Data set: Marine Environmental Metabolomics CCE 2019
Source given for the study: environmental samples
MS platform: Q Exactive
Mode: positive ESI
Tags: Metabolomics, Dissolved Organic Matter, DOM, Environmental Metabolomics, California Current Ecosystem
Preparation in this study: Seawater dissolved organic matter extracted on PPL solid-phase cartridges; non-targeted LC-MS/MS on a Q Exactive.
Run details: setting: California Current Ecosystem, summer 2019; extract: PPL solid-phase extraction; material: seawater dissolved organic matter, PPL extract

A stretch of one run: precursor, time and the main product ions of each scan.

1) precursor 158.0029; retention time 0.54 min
{"mzs": [78.998,97.008,106.992,125.003], "intensities": [21,58,92,100]}

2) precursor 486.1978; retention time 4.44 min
{"mzs": [299.092,299.128,345.134,359.113,373.130,387.145,391.145,401.124,405.160,419.140,433.151,451.117,451.169,469.179], "intensities": [44,43,48,50,67,73,51,45,81,58,100,48,96,55]}

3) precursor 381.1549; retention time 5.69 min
{"mzs": [171.117,173.096,201.091,215.107,229.122,243.102,257.117,261.111,285.113,303.124,331.120,349.134,363.146,381.160], "intensities": [44,46,45,52,61,68,63,45,57,84,55,72,64,100]}

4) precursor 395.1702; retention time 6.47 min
{"mzs": [215.107,229.122,239.107,243.102,257.118,271.133,285.113,299.128,303.124,317.139,345.134,363.147,377.160,395.174], "intensities": [69,65,54,62,80,71,60,78,71,100,66,76,59,67]}

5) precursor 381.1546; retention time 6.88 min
{"mzs": [201.090,215.107,229.122,243.102,257.118,261.113,271.098,275.128,289.109,303.123,303.159,321.135,349.129,381.152], "intensities": [69,84,77,100,66,59,66,63,77,94,76,66,72,91]}

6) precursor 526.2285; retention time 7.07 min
{"mzs": [293.117,311.128,325.144,339.122,353.138,371.150,399.143,413.157,417.154,431.170,459.160,477.180,491.186,509.201], "intensities": [47,49,52,51,55,53,76,67,47,68,86,100,54,52]}

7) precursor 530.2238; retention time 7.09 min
{"mzs": [297.113,315.123,325.108,343.118,357.134,371.112,375.145,403.136,421.150,435.165,449.136,463.156,481.168,495.184], "intensities": [54,65,50,72,64,56,65,90,66,67,50,100,78,61]}

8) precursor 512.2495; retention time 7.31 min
{"mzs": [297.113,325.108,339.125,339.154,357.133,385.128,385.166,403.132,417.147,427.182,445.136,445.200,463.154,477.223], "intensities": [57,48,51,45,51,72,56,49,58,46,56,56,100,74]}

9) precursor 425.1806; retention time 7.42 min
{"mzs": [199.112,227.108,241.123,245.117,255.102,269.118,273.113,287.128,297.112,315.123,329.138,333.134,347.149,393.155], "intensities": [66,89,70,71,77,80,79,96,67,100,73,78,99,67]}

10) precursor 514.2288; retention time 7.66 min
{"mzs": [299.128,313.107,313.144,327.123,341.139,345.133,355.118,369.131,387.143,405.157,419.170,433.148,447.158,465.179], "intensities": [68,60,66,84,74,62,65,62,100,68,79,62,85,96]}

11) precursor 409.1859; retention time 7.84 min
{"mzs": [211.112,215.107,229.122,239.107,243.138,257.117,271.133,285.149,299.128,313.143,317.139,331.154,359.149,377.162], "intensities": [64,62,58,55,64,70,86,54,100,60,71,97,69,62]}

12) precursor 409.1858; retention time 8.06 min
{"mzs": [211.112,215.107,229.122,243.138,253.123,257.117,271.133,285.112,285.149,299.128,317.139,331.154,359.149,377.161], "intensities": [58,59,67,63,58,71,97,61,58,100,84,79,59,58]}

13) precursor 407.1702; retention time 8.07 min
{"mzs": [227.107,241.123,255.102,269.118,269.154,287.129,297.113,301.144,315.124,329.139,329.176,347.148,375.140,407.169], "intensities": [41,41,34,47,30,36,34,31,37,47,30,31,33,100]}

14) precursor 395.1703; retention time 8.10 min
{"mzs": [173.096,201.091,215.107,229.122,243.102,257.118,275.128,285.113,285.148,303.123,317.139,345.133,363.144,395.166], "intensities": [60,59,85,81,88,100,68,85,59,100,96,61,85,90]}

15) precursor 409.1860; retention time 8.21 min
{"mzs": [95.050,215.107,229.122,243.138,253.122,257.117,271.133,299.128,313.143,317.139,331.154,359.149,377.160,409.190], "intensities": [68,69,80,68,67,88,100,97,67,97,85,66,77,80]}

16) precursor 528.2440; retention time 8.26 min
{"mzs": [299.128,313.144,327.123,341.139,369.133,373.167,387.147,401.159,419.177,429.152,433.190,461.177,479.199,493.204], "intensities": [55,54,56,67,66,53,51,84,60,57,80,100,67,58]}

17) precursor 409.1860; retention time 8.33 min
{"mzs": [211.112,215.107,229.122,239.107,243.102,257.117,271.133,289.144,299.128,317.139,331.154,359.149,377.160,409.191], "intensities": [55,59,60,51,54,79,100,54,91,75,81,52,75,66]}

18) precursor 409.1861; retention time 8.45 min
{"mzs": [211.112,215.107,229.122,239.107,243.101,257.117,271.133,285.112,299.128,317.139,331.154,345.134,377.158,409.191], "intensities": [57,61,67,63,56,100,95,73,99,92,70,63,70,55]}

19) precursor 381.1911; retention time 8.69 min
{"mzs": [201.091,215.107,229.122,243.102,243.138,257.117,271.133,289.107,289.143,303.159,317.138,321.170,331.154,349.165], "intensities": [70,73,92,70,100,66,97,70,97,96,70,67,76,93]}

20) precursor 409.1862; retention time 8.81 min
{"mzs": [211.112,215.107,229.122,239.107,243.138,257.117,271.133,285.112,289.144,299.128,317.139,331.154,377.157,409.190], "intensities": [64,65,81,62,61,85,92,59,58,91,100,76,68,74]}

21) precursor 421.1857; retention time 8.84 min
{"mzs": [223.112,227.107,241.122,255.138,269.117,269.154,283.133,301.143,311.128,329.138,343.154,361.165,389.159,421.185], "intensities": [35,32,44,37,45,35,50,36,39,55,48,35,48,100]}

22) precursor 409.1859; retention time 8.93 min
{"mzs": [131.086,211.112,215.107,219.102,229.122,239.107,243.138,257.118,271.133,285.113,299.128,317.139,331.154,377.158], "intensities": [78,71,60,84,79,56,65,98,97,68,100,92,76,60]}

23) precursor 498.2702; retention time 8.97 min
{"mzs": [241.124,283.133,311.128,329.139,343.154,357.133,371.149,371.186,389.158,403.171,417.149,421.187,431.159,449.178], "intensities": [43,48,56,57,61,59,65,48,81,50,55,47,63,100]}

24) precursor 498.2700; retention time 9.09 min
{"mzs": [283.133,297.112,311.128,325.144,329.138,343.154,357.133,371.146,389.160,403.170,417.149,421.184,431.159,449.177], "intensities": [55,43,56,41,61,58,54,63,75,52,50,42,49,100]}

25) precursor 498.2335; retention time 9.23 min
{"mzs": [269.117,283.133,311.128,329.138,339.160,343.154,357.133,371.147,389.157,403.171,417.148,421.182,431.218,449.172], "intensities": [50,54,57,63,45,54,47,63,65,49,63,50,52,100]}

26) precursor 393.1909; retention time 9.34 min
{"mzs": [199.112,213.127,223.112,227.107,241.122,255.138,273.149,283.133,287.165,301.144,315.159,333.169,361.164,393.190], "intensities": [56,52,58,58,94,100,69,81,53,100,81,62,71,83]}

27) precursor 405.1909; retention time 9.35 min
{"mzs": [211.111,225.128,229.122,239.107,253.122,267.138,281.117,285.149,295.133,313.144,327.159,345.170,373.165,405.189], "intensities": [51,49,40,47,62,63,37,66,48,63,66,66,69,100]}

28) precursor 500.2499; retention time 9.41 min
{"mzs": [271.133,281.117,299.128,313.144,331.154,341.138,359.149,373.164,391.176,405.191,419.169,433.183,451.199,500.257], "intensities": [56,62,72,91,56,73,78,84,90,63,100,55,93,84]}

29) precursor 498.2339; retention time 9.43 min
{"mzs": [104.108,184.073,283.133,311.128,311.165,329.139,339.160,357.133,371.148,371.186,389.160,417.146,431.215,449.171], "intensities": [98,100,40,43,39,55,44,50,43,60,69,53,47,67]}

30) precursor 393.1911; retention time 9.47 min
{"mzs": [171.117,199.111,213.127,227.107,241.122,255.138,273.149,283.133,301.144,315.159,329.139,333.170,361.165,393.190], "intensities": [53,53,55,60,92,90,71,72,91,72,58,67,86,100]}

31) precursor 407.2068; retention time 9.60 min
{"mzs": [157.101,171.117,213.128,241.123,255.139,269.154,283.133,287.165,297.149,315.160,329.176,347.187,357.171,375.181], "intensities": [56,52,55,73,93,73,59,59,75,100,74,56,57,75]}

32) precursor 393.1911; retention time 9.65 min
{"mzs": [213.127,227.108,241.123,255.139,259.133,269.154,273.149,283.134,287.165,301.144,315.160,333.170,361.165,393.190], "intensities": [54,48,55,68,45,46,57,64,50,100,51,55,89,66]}

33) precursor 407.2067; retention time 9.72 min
{"mzs": [157.102,237.128,241.123,255.138,269.154,297.149,301.180,315.159,329.175,343.155,347.185,357.168,375.181,407.212], "intensities": [47,52,48,85,72,100,52,95,67,49,52,50,67,72]}

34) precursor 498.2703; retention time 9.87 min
{"mzs": [107.086,109.065,119.086,241.124,297.149,311.164,339.159,357.170,371.184,389.198,399.178,417.193,431.205,449.222], "intensities": [47,46,51,47,64,55,50,63,47,69,52,83,63,100]}

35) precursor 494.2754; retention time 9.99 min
{"mzs": [104.107,107.086,119.086,133.101,184.074,325.180,353.175,367.191,385.204,399.218,413.202,417.234,427.211,445.227], "intensities": [42,43,40,50,45,42,50,58,69,51,41,41,61,100]}

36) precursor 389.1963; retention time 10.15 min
{"mzs": [119.086,209.133,237.128,251.143,255.139,269.154,279.138,283.170,297.149,311.165,329.175,357.170,357.207,389.193], "intensities": [42,43,43,41,46,71,43,44,74,43,70,68,46,100]}

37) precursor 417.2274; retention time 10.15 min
{"mzs": [107.086,119.086,133.101,159.117,187.112,265.159,307.170,311.165,325.180,339.196,353.175,357.207,367.191,385.201], "intensities": [47,48,46,46,45,48,54,77,67,63,57,45,82,100]}

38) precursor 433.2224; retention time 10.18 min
{"mzs": [107.086,119.086,121.102,133.101,145.101,171.117,267.139,281.155,295.170,309.149,323.165,341.175,401.194,433.221], "intensities": [38,26,31,30,28,26,27,31,29,27,30,41,33,100]}

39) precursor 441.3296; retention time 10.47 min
{"mzs": [89.060,95.086,107.086,119.086,121.102,133.086,133.101,145.101,149.096,157.101,159.118,171.117,197.133,321.186], "intensities": [100,65,65,74,70,55,62,60,49,46,47,51,46,46]}

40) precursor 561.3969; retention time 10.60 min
{"mzs": [81.071,91.055,93.070,95.086,105.070,107.086,109.065,119.086,121.101,123.081,133.101,159.080,173.132,561.396], "intensities": [8,8,8,10,8,13,12,13,14,9,9,8,9,100]}
